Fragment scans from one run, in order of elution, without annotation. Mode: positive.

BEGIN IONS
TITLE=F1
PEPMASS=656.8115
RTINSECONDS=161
525.1789 6
526.1788 4
527.1892 8
581.2431 27
582.2507 8
583.2478 39
637.3044 82
638.3096 5
639.3128 100
640.3173 5
648.2976 3
654.3308 13
656.8103 28
END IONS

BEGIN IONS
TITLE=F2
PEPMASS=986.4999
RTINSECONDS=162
581.2495 16
637.3060 100
639.3019 18
654.3300 21
656.3436 13
659.2820 27
660.2989 31
675.2816 17
676.2590 28
682.3643 75
684.3601 14
926.3779 10
986.4886 15
986.5064 31
END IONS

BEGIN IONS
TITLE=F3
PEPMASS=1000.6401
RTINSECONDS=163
151.0959 32
347.3167 44
363.3140 5
364.3436 100
637.3063 7
644.3121 3
654.3230 3
659.2957 5
1000.6312 76
END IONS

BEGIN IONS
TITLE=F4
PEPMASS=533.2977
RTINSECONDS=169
119.0862 100
120.0884 58
133.0636 20
134.0672 13
236.1467 13
263.1270 9
264.1285 18
265.1277 8
308.1248 9
398.2029 12
399.2079 21
412.1837 14
413.1906 20
474.2971 11
END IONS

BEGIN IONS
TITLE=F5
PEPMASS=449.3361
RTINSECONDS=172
59.0627 53
88.1117 4
89.1165 3
350.3150 2
366.1862 4
389.1798 3
389.1895 2
389.2526 9
407.2497 2
431.3922 2
449.3403 100
END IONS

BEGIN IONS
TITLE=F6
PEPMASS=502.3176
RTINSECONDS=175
88.1125 33
109.0247 2
183.1204 4
323.2325 2
370.3525 11
442.2744 2
485.2230 2
485.3318 5
485.3769 3
502.3174 100
END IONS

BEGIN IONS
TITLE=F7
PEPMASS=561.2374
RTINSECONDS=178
441.2229 1
483.2091 1
500.8931 2
501.3307 1
502.2971 2
505.1508 2
526.9120 1
543.4661 3
561.2401 100
END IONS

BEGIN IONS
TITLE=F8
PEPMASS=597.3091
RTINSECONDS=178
59.0609 7
219.1756 5
269.1417 1
403.1991 3
403.2134 3
403.3597 2
404.3622 8
455.1360 20
461.2482 2
537.2782 28
562.4602 2
562.4847 1
562.5004 2
597.3135 100
END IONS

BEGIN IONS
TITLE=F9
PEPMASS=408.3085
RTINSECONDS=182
81.0190 7
149.0226 100
167.0343 14
192.1333 8
221.1742 34
222.1870 7
250.1775 56
266.1748 20
279.1590 10
362.3001 18
391.2871 53
391.3440 8
406.2959 13
408.3083 80
END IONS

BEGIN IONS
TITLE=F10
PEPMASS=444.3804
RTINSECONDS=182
59.0632 33
100.1135 6
309.2025 3
310.2135 11
323.2261 25
324.2296 81
383.2559 6
384.2514 17
384.2845 13
427.2960 3
427.3726 4
444.3805 100
END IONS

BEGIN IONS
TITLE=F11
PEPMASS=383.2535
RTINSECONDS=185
323.2265 100
383.2547 41
END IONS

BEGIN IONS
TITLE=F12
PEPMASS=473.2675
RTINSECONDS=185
59.0638 14
88.1143 2
219.1763 1
220.1741 3
301.1377 4
309.2017 4
310.2101 2
413.2669 36
413.3088 2
430.3405 4
430.3606 1
456.3470 5
473.2648 100
END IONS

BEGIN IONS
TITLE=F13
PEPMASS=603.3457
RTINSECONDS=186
184.0766 20
219.1794 67
259.0048 32
384.1851 30
417.2550 10
439.1980 100
439.2195 32
483.2201 33
543.2320 35
END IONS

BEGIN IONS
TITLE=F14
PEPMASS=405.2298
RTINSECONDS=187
59.0611 2
303.1570 1
322.1883 2
323.2360 2
327.2750 1
327.2921 7
342.3338 1
345.2146 14
345.2913 4
345.3115 2
347.1729 2
370.2870 1
387.3329 2
405.2290 100
END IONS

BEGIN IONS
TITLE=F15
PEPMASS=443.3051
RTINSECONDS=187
309.2103 18
323.2267 100
383.2485 23
END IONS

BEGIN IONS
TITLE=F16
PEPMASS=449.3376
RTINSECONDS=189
59.0624 41
104.9932 7
147.0223 3
243.0167 11
315.2293 9
329.2337 4
367.2833 100
389.2634 39
417.1643 4
449.3425 71
END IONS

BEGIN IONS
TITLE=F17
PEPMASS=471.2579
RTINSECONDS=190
323.2259 1
323.2384 1
327.2917 2
328.2944 12
411.2716 1
413.2669 2
436.2919 11
454.2251 1
454.2575 1
454.3015 3
456.3063 1
471.2579 100
END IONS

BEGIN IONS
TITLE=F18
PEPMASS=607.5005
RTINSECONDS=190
323.2270 100
607.4985 67
END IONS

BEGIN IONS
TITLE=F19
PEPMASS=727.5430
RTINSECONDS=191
309.2117 13
323.2257 13
383.2533 11
443.2695 17
607.4978 18
667.5215 100
727.5402 12
END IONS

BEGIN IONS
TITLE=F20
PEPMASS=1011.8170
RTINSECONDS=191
309.2104 4
667.5201 81
727.5420 11
1011.8143 100
END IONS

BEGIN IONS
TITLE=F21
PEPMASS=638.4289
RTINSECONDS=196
59.0630 20
582.2678 2
621.3044 1
638.4297 100
END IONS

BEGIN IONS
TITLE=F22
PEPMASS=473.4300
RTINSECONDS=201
59.0629 10
88.1126 8
353.2353 5
413.2678 100
473.4304 9
END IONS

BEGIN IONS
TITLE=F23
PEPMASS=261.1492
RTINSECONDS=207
71.9537 4
96.9541 8
98.9767 100
99.0095 12
99.9774 5
139.0054 12
139.9968 31
140.9913 19
141.0425 16
159.0326 20
159.0413 7
160.0332 30
201.0635 30
201.0947 15
END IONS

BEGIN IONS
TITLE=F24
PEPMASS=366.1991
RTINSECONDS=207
88.1138 41
139.0124 8
181.0608 7
201.0419 8
223.1059 5
279.0934 100
279.1770 7
282.1683 5
324.2141 3
349.2973 25
366.1996 34
END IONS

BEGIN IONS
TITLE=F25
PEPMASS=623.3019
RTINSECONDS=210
59.0628 5
184.0708 1
310.2791 1
413.2774 2
415.0322 1
415.2824 1
460.2207 2
545.1417 1
561.2618 2
563.2232 4
563.2610 2
563.3135 1
563.3392 4
623.3042 100
END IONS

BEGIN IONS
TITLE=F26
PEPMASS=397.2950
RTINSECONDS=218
83.0848 5
88.1145 12
100.1125 70
155.0309 28
173.0414 35
276.9362 6
285.1715 40
296.1944 6
298.3140 11
323.2240 63
336.9598 6
337.0233 5
337.1191 5
337.2423 100
END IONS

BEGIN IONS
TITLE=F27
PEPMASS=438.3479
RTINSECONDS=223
89.0604 11
133.0837 14
149.0242 13
150.0273 15
177.1151 8
239.1482 48
351.2213 7
392.2742 7
392.2942 6
393.2944 51
403.3422 7
421.3383 33
421.3556 15
438.3518 100
END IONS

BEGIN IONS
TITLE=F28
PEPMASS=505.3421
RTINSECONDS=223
59.0617 16
89.0595 5
114.0896 39
115.0849 100
165.0919 14
338.2219 59
447.3553 23
447.3755 34
463.2607 44
463.2807 23
488.3100 35
END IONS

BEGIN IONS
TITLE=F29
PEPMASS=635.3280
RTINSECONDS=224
159.0845 1
163.1116 2
219.1739 5
223.0600 2
241.1925 1
243.1786 1
271.1997 1
279.1204 2
335.1718 3
361.1005 4
467.1393 9
523.2012 20
579.2675 24
635.3268 100
END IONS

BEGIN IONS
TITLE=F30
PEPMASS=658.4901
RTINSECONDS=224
133.0637 2
177.0908 25
268.1310 1
459.2570 5
658.4912 100
END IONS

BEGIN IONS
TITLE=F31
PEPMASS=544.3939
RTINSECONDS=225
88.1127 21
104.1116 2
135.0763 1
154.1227 3
167.9960 2
184.0732 8
224.0216 1
227.0755 1
227.0926 1
413.2635 7
509.3270 2
526.3264 9
527.3531 2
544.3907 100
END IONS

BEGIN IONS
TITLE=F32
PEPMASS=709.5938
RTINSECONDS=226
117.0916 5
175.1322 7
233.1746 8
425.3122 100
692.5688 28
709.5968 52
END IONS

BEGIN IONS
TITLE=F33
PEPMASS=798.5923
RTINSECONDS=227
149.0229 19
167.0329 6
261.1481 4
279.1587 8
391.2852 100
408.3114 3
798.5848 20
END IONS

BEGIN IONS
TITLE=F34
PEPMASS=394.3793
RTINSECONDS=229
59.0626 100
88.1125 3
149.0228 29
150.0262 38
151.0276 41
152.0303 15
168.0357 5
169.0383 7
170.0414 4
195.1227 9
281.1679 4
282.1650 5
377.3251 11
394.3795 94
END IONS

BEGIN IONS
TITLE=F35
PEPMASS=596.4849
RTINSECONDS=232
102.1292 10
223.0458 5
293.1297 9
467.1446 14
490.2591 4
523.2019 30
543.4816 5
579.2632 100
END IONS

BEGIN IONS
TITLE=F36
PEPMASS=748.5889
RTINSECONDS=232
341.0970 4
358.3039 12
413.2677 100
END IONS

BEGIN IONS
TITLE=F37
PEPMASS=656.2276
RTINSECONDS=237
223.0624 6
266.1642 5
266.1809 5
413.2752 16
439.1354 2
527.1714 6
583.2491 11
596.0377 5
596.0653 5
596.3548 5
639.3022 26
639.3273 16
656.2234 100
END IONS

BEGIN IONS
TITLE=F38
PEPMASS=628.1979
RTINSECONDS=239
207.0323 10
223.0638 29
266.9993 19
281.0517 26
297.0755 9
341.0175 17
355.0697 76
371.1018 86
429.0781 11
429.0926 15
445.1159 25
529.2892 9
611.2953 15
628.1971 100
END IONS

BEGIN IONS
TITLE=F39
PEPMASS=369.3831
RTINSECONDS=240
85.0658 3
127.0855 4
197.1291 2
220.1282 3
309.1648 3
310.1718 3
324.3274 74
327.0695 3
334.2747 2
369.3832 100
END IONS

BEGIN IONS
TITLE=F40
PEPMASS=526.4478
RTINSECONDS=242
88.1122 70
133.0853 2
184.0748 2
185.0734 2
327.1954 3
327.2108 3
413.2599 3
526.4453 100
END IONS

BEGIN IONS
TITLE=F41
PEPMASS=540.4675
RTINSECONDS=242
88.1146 18
100.1101 13
102.1278 100
105.0274 5
133.0783 5
177.1134 20
327.1985 27
389.2718 18
413.2726 8
496.3039 42
505.4462 39
522.2552 12
523.4058 28
523.4332 20
END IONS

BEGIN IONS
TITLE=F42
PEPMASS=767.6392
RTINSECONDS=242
117.0901 4
175.1324 8
233.1755 6
483.3521 100
750.6095 37
767.6352 58
END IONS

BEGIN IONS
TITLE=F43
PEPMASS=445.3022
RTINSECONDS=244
59.0654 2
165.1053 3
280.9607 7
296.9902 3
316.1949 4
323.0276 2
324.9526 5
362.1943 2
409.3281 7
428.2927 2
428.3091 5
428.3522 5
428.3740 6
445.3032 100
END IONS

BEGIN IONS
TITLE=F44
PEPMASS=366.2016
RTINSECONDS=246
88.1132 39
181.0571 3
201.0463 11
204.0650 3
223.1158 5
279.0941 100
283.1287 4
283.1773 3
349.2935 5
366.1993 35
END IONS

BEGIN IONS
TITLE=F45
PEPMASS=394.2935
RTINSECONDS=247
149.0235 27
150.0266 29
151.0279 39
152.0305 15
167.0341 3
168.0358 4
169.0377 8
170.0427 3
195.1233 9
229.9275 4
281.1630 3
282.1687 6
377.3264 7
394.2975 100
END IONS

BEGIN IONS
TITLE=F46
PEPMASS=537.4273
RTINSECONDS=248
59.0630 19
153.0560 1
234.9422 1
416.0404 2
417.2831 2
417.3235 1
433.2808 1
433.2976 5
477.2430 1
535.7339 1
537.4241 100
END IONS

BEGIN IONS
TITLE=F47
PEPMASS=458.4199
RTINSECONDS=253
88.1132 81
159.1169 4
173.0430 7
174.0442 5
231.2150 5
285.1701 4
286.1738 4
397.2975 11
398.2968 62
423.3640 11
441.3301 8
441.3637 3
441.3903 4
458.4175 100
END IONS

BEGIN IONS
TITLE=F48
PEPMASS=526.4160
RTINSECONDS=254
133.0643 9
177.0905 72
327.1780 19
413.2671 3
509.3887 3
526.4114 100
END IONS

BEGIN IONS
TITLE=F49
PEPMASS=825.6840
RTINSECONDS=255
117.0907 3
175.1318 8
233.1732 7
291.2163 5
349.2555 3
541.3937 100
808.6518 35
825.6762 87
END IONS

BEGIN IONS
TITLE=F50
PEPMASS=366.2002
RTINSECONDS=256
88.1139 43
201.0486 12
223.1127 4
265.1435 3
279.0931 100
349.2075 3
349.2959 4
366.2006 36
END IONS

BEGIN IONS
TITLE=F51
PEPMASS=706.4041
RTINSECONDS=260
88.1126 14
184.0713 6
315.1814 2
316.1902 5
413.2656 7
541.2194 3
588.3624 3
644.3804 2
644.4109 5
646.2540 2
646.2984 4
688.5354 2
689.4740 5
706.4003 100
END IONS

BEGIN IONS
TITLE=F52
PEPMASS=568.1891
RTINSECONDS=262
88.1113 14
147.0628 16
184.0707 13
223.0685 19
237.0794 33
281.0513 55
355.0691 65
371.1012 100
431.3250 12
519.1539 26
530.1424 11
550.1084 11
551.3853 52
568.1970 79
END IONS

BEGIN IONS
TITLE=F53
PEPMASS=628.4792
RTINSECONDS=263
119.0855 14
135.0790 6
177.0924 14
238.1514 19
281.1352 6
355.0695 5
413.2648 5
414.2717 10
485.3499 5
568.2645 5
568.4362 5
569.3593 63
587.4177 29
611.4301 100
END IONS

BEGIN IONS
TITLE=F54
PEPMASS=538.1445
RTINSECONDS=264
207.0324 47
223.0632 100
281.0500 99
297.0811 17
299.0612 15
503.1024 10
521.1217 49
538.1453 55
END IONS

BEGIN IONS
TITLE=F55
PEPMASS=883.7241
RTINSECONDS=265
117.0911 4
175.1324 7
233.1738 6
291.2177 5
349.2587 4
599.4365 100
866.6949 33
883.7219 90
END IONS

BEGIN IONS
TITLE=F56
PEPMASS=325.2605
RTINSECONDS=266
84.0863 14
86.1008 12
88.1130 100
95.0892 7
127.0869 10
196.1469 7
198.1257 10
208.1762 21
223.0988 28
238.1555 15
242.1923 16
265.1653 11
283.1746 12
325.2586 19
END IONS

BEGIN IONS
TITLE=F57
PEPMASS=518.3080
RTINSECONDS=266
100.1132 4
180.9778 11
360.3256 100
458.2910 8
458.3085 6
474.2433 8
END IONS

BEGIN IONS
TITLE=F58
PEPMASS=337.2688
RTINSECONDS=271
59.0632 25
84.0851 24
102.1282 27
157.0182 27
193.0755 7
201.0460 23
216.9569 8
254.1536 60
276.9967 9
279.0276 9
295.1422 9
295.2259 37
296.1809 28
320.2956 100
END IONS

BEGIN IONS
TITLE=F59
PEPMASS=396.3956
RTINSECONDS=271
59.0628 100
338.3431 12
396.3952 76
END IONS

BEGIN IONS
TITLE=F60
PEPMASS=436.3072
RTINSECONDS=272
71.0867 4
98.9765 3
113.1339 3
149.0228 90
167.0346 13
261.1502 6
279.1606 13
374.2730 11
376.2899 97
391.2845 100
419.1678 12
419.3123 6
END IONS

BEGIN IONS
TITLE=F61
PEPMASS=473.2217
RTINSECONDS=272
147.0207 10
147.1165 4
165.0320 4
229.0034 4
305.0336 5
361.1001 10
413.2670 6
417.1611 100
473.2239 49
END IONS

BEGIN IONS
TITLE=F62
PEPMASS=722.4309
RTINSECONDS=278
102.1289 36
509.1862 1
621.3116 17
722.4302 100
END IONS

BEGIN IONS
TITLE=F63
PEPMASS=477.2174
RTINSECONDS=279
213.1633 4
215.1431 11
223.0521 17
243.1746 4
271.2062 18
279.1148 28
305.0338 16
335.1777 55
361.0972 37
417.1604 100
477.2167 6
END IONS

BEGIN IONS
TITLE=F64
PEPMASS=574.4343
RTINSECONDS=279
102.1273 27
413.2712 6
418.2485 1
454.3018 4
473.3248 7
501.2730 8
514.4106 4
538.4100 3
557.3161 7
557.3443 14
574.4357 100
END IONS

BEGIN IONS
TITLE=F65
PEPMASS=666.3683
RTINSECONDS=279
509.1856 12
565.2476 10
621.3116 100
666.3699 90
END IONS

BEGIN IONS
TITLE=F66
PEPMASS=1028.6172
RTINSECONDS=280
509.1855 4
565.2474 8
621.3128 100
638.3396 43
1028.6145 17
END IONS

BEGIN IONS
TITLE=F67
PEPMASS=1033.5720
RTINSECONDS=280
413.2672 43
643.2933 80
1033.5707 100
END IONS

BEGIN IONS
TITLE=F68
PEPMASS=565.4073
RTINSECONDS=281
215.1424 4
223.0511 21
271.2043 7
279.1135 17
335.1768 10
397.0588 6
453.1224 28
509.1844 100
END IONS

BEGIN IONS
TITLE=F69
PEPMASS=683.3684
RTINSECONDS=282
510.1886 11
511.1910 15
566.2501 6
567.2527 16
621.3124 5
622.3129 21
623.3159 100
END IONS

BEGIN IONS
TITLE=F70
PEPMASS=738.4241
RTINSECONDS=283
116.1425 7
117.1450 3
118.0853 3
118.1230 25
184.0762 2
509.1893 2
565.2462 1
597.4916 1
621.3060 11
622.3079 2
643.3005 2
720.3253 2
721.5901 3
738.4243 100
END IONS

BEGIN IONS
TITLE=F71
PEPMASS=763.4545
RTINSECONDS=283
143.1174 66
143.1541 74
184.0741 4
621.3139 14
643.2909 8
703.3011 100
719.3213 5
721.2958 4
721.3258 4
END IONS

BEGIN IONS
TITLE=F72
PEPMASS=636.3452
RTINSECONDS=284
281.0902 4
335.1815 4
451.0992 3
509.1677 10
509.1914 14
556.4435 12
565.2164 25
565.2495 5
619.2964 42
621.2693 4
621.3132 100
622.3145 6
636.3509 6
END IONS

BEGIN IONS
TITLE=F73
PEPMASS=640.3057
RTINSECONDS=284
223.0525 4
279.1158 3
280.1190 4
336.1820 5
337.1843 4
454.1283 6
455.1305 7
509.1872 3
510.1905 18
511.1931 27
566.2526 10
567.2556 30
622.3151 9
623.3173 100
END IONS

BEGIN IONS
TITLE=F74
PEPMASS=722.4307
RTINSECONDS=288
100.1131 1
102.1290 35
621.3125 15
722.4317 100
END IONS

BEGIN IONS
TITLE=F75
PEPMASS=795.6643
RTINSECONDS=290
117.0907 3
175.1328 8
233.1752 6
291.2167 5
483.3530 100
736.4705 4
778.6411 36
795.6664 72
END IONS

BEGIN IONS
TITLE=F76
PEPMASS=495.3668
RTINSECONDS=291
102.1282 4
125.0592 6
153.0540 9
301.1374 4
391.3585 4
413.2692 100
419.3537 51
435.3455 6
495.3698 57
END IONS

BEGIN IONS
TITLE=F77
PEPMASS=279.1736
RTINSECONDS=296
88.1129 10
98.9757 100
149.0228 38
157.0507 3
158.9947 36
159.0327 86
201.0456 24
205.0855 4
219.0154 4
219.0544 19
219.0898 22
END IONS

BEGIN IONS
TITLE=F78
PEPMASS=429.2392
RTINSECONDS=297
59.0594 1
88.1134 2
89.1178 1
165.0893 5
179.1035 1
181.0770 1
191.1114 1
205.1281 1
281.0187 1
346.1284 1
429.2427 100
END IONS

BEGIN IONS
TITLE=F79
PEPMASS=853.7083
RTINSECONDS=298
117.0908 3
175.1325 7
233.1749 6
291.2179 4
541.3955 100
836.6815 35
853.7098 81
END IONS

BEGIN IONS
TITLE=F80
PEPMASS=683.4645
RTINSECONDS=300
59.0620 3
293.2098 5
413.2679 5
454.1254 3
511.1927 3
545.2876 4
563.3194 4
610.2811 3
621.2488 3
621.2802 2
622.3301 5
623.3181 32
623.4404 2
683.4686 100
END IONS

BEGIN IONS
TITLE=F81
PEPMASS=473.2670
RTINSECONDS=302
59.0630 5
301.1411 8
413.2681 100
417.1628 9
473.2628 26
END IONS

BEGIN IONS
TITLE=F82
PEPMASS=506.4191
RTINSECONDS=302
88.1125 100
102.1326 4
116.1091 12
116.1422 18
448.4015 9
471.2354 9
489.3307 10
END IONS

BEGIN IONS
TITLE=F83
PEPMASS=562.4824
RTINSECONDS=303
55.0568 1
83.0857 5
88.1047 4
88.1146 10
100.1112 33
172.1004 6
442.1233 4
482.4184 6
502.3221 8
544.4853 11
545.3831 2
562.4871 100
END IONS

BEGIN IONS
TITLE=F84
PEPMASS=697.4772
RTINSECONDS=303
504.4459 8
514.4589 58
637.3251 3
638.4514 100
END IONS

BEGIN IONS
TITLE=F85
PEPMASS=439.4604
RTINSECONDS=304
59.0608 10
88.1137 94
102.1310 5
149.0296 17
150.0251 6
239.1441 10
240.1504 35
351.2025 7
352.2110 15
352.3487 7
379.3077 8
393.2872 10
422.3513 13
439.4598 100
END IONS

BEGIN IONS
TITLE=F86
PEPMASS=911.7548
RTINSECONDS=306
117.0908 3
175.1324 7
233.1743 6
291.2161 4
349.2600 3
599.4385 100
894.7255 38
911.7534 93
END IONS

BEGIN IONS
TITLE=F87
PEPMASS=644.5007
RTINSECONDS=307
89.0591 2
133.0841 4
177.1104 2
254.1446 1
353.2259 1
353.2726 1
371.2187 2
371.2414 1
459.2804 19
609.5007 1
609.5251 1
627.4870 3
627.5429 1
644.4967 100
END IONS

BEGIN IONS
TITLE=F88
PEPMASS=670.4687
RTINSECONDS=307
119.0852 20
239.2316 7
337.2670 10
385.2930 30
501.3368 6
501.3628 21
519.3744 55
617.5047 9
617.5380 6
635.5134 6
653.3876 20
653.4518 100
653.5167 21
670.4728 79
END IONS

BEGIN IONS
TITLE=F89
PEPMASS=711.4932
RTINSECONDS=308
59.0625 100
59.0711 28
88.1107 90
184.0759 33
321.2263 86
413.2567 49
END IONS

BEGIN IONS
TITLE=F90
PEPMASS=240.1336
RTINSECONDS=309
84.0810 3
85.0419 27
88.1167 5
127.0862 68
157.0641 5
157.0999 2
180.1076 6
198.0808 3
198.0950 7
198.1210 11
198.1675 3
198.9471 4
223.1131 3
240.1357 100
END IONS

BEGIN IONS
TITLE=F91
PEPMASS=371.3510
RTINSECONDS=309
59.0614 100
69.0779 21
88.1139 32
101.0613 29
102.1301 19
111.0470 25
129.0553 68
147.0648 33
241.1783 20
259.1905 52
285.2820 16
353.2974 24
354.3778 18
371.3501 49
END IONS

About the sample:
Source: Rattus norvegicus
Time: 106 week of age
Sex: Female
Material: plasma
Method: RP LC-QTOF
Treatment: 8 weeks exercise training
Strain: low responder to training (LRT)
Title: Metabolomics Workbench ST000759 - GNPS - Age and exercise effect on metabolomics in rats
